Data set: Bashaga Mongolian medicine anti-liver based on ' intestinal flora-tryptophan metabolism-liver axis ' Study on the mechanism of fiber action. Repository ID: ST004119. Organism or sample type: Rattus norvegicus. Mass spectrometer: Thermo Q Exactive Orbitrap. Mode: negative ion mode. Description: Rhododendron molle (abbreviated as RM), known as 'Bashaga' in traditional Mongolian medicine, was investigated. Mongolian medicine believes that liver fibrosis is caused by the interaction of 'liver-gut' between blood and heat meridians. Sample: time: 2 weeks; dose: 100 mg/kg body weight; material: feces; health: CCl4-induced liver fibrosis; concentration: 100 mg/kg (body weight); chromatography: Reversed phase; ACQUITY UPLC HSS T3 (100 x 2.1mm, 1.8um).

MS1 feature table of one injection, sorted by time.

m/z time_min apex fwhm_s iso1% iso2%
185.925 8.86 3.8e4 28 - -
349.275 8.89 4.7e5 9 - -
477.194 8.89 3.6e5 7 - -
462.247 8.89 2.0e5 7 - -
440.265 8.89 2.0e5 7 - -
445.257 8.89 1.9e5 9 - -
305.176 8.89 6.2e4 20 - -
165.893 8.89 2.8e4 20 - -
257.856 8.89 2.5e4 13 - -
545.333 8.93 4.2e5 9 - -
450.268 8.93 3.8e5 9 - -
524.307 8.93 2.7e5 11 - -
502.135 8.93 2.2e5 9 - -
470.312 8.93 1.4e5 11 - -
504.131 8.93 1.3e5 9 - -
525.320 8.93 1.3e5 11 - -
461.312 8.93 1.0e5 13 - -
467.240 8.93 4.7e4 11 - -
487.343 8.93 4.6e4 50 - -
119.906 8.93 4.5e4 28 - -
467.281 8.93 4.4e4 18 - -
535.307 8.93 4.0e4 22 - -
557.273 8.93 3.8e4 11 - -
260.916 8.93 3.0e4 20 - -
519.369 8.93 3.0e4 37 - -
355.849 8.93 2.9e4 39 - -
157.930 8.93 2.9e4 18 - -
227.894 8.93 2.7e4 24 - -
431.316 8.97 4.1e5 11 29 -
173.925 8.97 1.6e5 46 - -
667.421 8.97 8.5e4 17 54 -
338.859 8.97 7.7e4 83 - -
407.280 8.97 4.3e4 35 - -
375.184 8.97 2.6e4 9 - -
218.853 8.97 2.5e4 13 - -
554.317 9.01 4.0e5 9 26 -
433.296 9.01 3.9e5 9 - -
450.299 9.01 2.5e5 9 31 -
279.233 9.01 2.1e5 15 25 -
491.322 9.01 1.9e5 9 - -
527.301 9.01 1.5e5 11 - -
480.309 9.01 1.5e5 9 - -
365.236 9.01 1.5e5 13 - -
217.865 9.01 1.2e5 31 - -
343.231 9.01 1.0e5 15 - -
258.916 9.01 8.2e4 112 - -
209.918 9.01 7.1e4 59 - -
371.243 9.01 6.7e4 9 - -
387.254 9.01 6.7e4 9 - -
148.918 9.01 6.3e4 96 - -
627.483 9.01 4.7e4 15 - -
235.843 9.01 4.0e4 15 - -
295.922 9.01 4.0e4 48 - -
495.278 9.01 3.9e4 18 - -
315.254 9.01 3.7e4 15 - -
159.859 9.01 3.5e4 11 - -
396.891 9.01 3.4e4 26 - -
513.252 9.01 2.6e4 9 - -
299.095 9.04 5.0e5 9 - -
328.098 9.04 4.1e5 9 - -
739.411 9.04 2.7e5 9 43 -
825.424 9.04 4.9e4 11 - -
228.904 9.04 4.3e4 96 - -
552.267 9.04 3.5e4 15 - -
428.871 9.04 3.0e4 74 - -
431.280 9.04 2.6e4 11 - -
257.212 9.08 4.3e5 9 16 -
323.259 9.08 5.0e4 17 - -
246.864 9.08 4.2e4 20 - -
116.924 9.08 4.0e4 20 - -
189.850 9.08 2.6e4 39 - -
426.031 9.11 4.1e5 9 - -
463.379 9.11 3.2e5 20 42 -
455.241 9.11 2.9e5 13 27 -
430.299 9.11 1.9e5 9 - -
453.050 9.11 1.4e5 6 - -
469.332 9.11 8.6e4 13 - -
395.153 9.11 4.6e4 15 - -
447.348 9.11 3.7e4 15 - -
207.102 9.11 2.7e4 26 - -
271.228 9.15 4.2e5 9 - -
342.265 9.15 3.8e5 11 22 -
347.171 9.15 3.4e5 9 - -
428.027 9.15 2.4e5 9 - -
401.090 9.15 1.5e5 9 - -
347.259 9.15 1.3e5 15 - -
353.215 9.15 9.6e4 13 - -
497.293 9.15 8.6e4 13 - -
177.844 9.15 6.9e4 22 - -
579.290 9.15 6.9e4 30 - -
621.436 9.15 5.3e4 127 - -
116.931 9.15 4.6e4 46 - -
526.375 9.15 4.5e4 20 - -
562.104 9.15 4.3e4 20 - -
529.351 9.15 4.0e4 26 - -
796.533 9.15 3.6e4 13 - -
358.841 9.15 3.1e4 37 - -
560.192 9.19 3.7e5 7 - -
536.132 9.19 3.3e5 9 - -
538.128 9.19 3.2e5 9 24 -
494.189 9.19 2.1e5 9 - -
601.410 9.19 5.7e4 9 - -
662.476 9.19 5.7e4 70 - -
494.106 9.19 5.5e4 24 - -
509.384 9.19 4.4e4 17 - -
298.239 9.19 3.1e4 11 - -
102.931 9.19 2.8e4 28 - -
215.993 9.19 2.6e4 46 - -
545.332 9.22 4.0e5 9 35 -
459.347 9.22 3.1e5 11 32 -
504.218 9.22 2.5e5 9 - -
562.322 9.22 1.4e5 9 - -
495.369 9.22 6.0e4 7 - -
776.513 9.22 4.3e4 13 - -
337.200 9.26 3.5e5 7 - -
459.312 9.26 2.0e5 9 - -
295.228 9.26 1.9e5 9 - -
249.149 9.26 1.0e5 7 - -
435.348 9.26 9.3e4 15 - -
387.291 9.26 7.2e4 7 - -
509.291 9.26 5.2e4 13 - -
513.309 9.26 4.5e4 35 - -
464.346 9.26 3.1e4 20 - -
476.278 9.30 4.0e5 15 25 -
554.317 9.30 3.5e5 9 25 -
527.303 9.30 1.2e5 20 - -
499.268 9.30 1.1e5 15 - -
515.060 9.30 6.6e4 15 - -
677.522 9.30 4.0e4 50 - -
461.273 9.30 3.3e4 26 - -
481.170 9.33 2.0e5 17 - -
473.327 9.33 1.6e5 11 - -
461.327 9.33 1.4e5 9 - -
422.128 9.33 9.1e4 20 - -
517.056 9.33 8.0e4 15 - -
609.472 9.33 4.5e4 24 - -
663.480 9.33 3.0e4 20 - -
580.333 9.37 5.0e5 9 29 -
621.507 9.37 4.7e5 9 - -
467.172 9.37 4.4e5 11 18 14
434.153 9.37 4.2e5 11 28 19
464.094 9.37 3.7e5 9 11 -
447.189 9.37 3.5e5 9 26 38
354.187 9.37 3.5e5 11 11 -
397.189 9.37 3.2e5 9 - -
428.187 9.37 3.2e5 15 36 -
440.187 9.37 2.8e5 9 - -
499.109 9.37 2.7e5 13 29 -
701.450 9.37 2.5e5 9 - -
443.317 9.37 2.5e5 9 - -
689.494 9.37 2.2e5 9 - -
467.157 9.37 2.1e5 9 - -
444.181 9.37 2.0e5 13 41 -
553.314 9.37 1.9e5 9 - -
491.338 9.37 1.7e5 13 - -
517.338 9.37 1.7e5 9 - -
335.236 9.37 1.6e5 9 - -
389.155 9.37 1.5e5 9 - -
416.173 9.37 1.5e5 15 - -
285.043 9.37 1.5e5 9 - -
464.179 9.37 1.4e5 9 - -
403.179 9.37 1.3e5 9 - -
428.117 9.37 1.2e5 13 - -
442.165 9.37 1.2e5 20 - -
179.841 9.37 1.0e5 7 - -
301.033 9.37 8.6e4 15 - -
457.296 9.37 8.1e4 9 - -
535.159 9.37 7.7e4 15 - -
457.142 9.37 7.0e4 11 - -
363.221 9.37 6.9e4 13 - -
447.330 9.37 6.8e4 9 - -
458.105 9.37 3.9e4 13 - -
433.296 9.40 2.0e5 15 - -
447.311 9.40 1.8e5 13 - -
461.363 9.40 1.8e5 11 - -
539.335 9.40 1.7e5 17 - -
745.434 9.40 1.5e5 9 - -
556.325 9.40 1.1e5 13 - -
567.096 9.40 1.0e5 17 - -
171.019 9.40 9.4e4 161 - -
601.299 9.40 8.7e4 13 - -
425.205 9.40 4.9e4 9 - -
425.267 9.44 7.2e4 15 - -
545.114 9.44 7.1e4 24 - -
483.166 9.44 6.2e4 22 - -
515.177 9.44 4.6e4 13 - -
190.014 9.44 3.3e4 20 - -
543.278 9.48 5.1e5 6 - -
245.894 9.48 4.6e5 17 - -
608.188 9.48 3.2e5 6 - -
150.888 9.48 3.2e5 15 - -
667.421 9.48 3.1e5 6 41 -
578.246 9.48 2.6e5 6 - -
118.898 9.48 2.3e5 15 - -
459.273 9.48 2.1e5 9 - -
507.369 9.48 1.9e5 43 45 -
216.880 9.48 1.9e5 17 - -
595.236 9.48 1.5e5 11 35 -
476.262 9.48 1.5e5 6 - -
496.328 9.48 1.2e5 11 - -
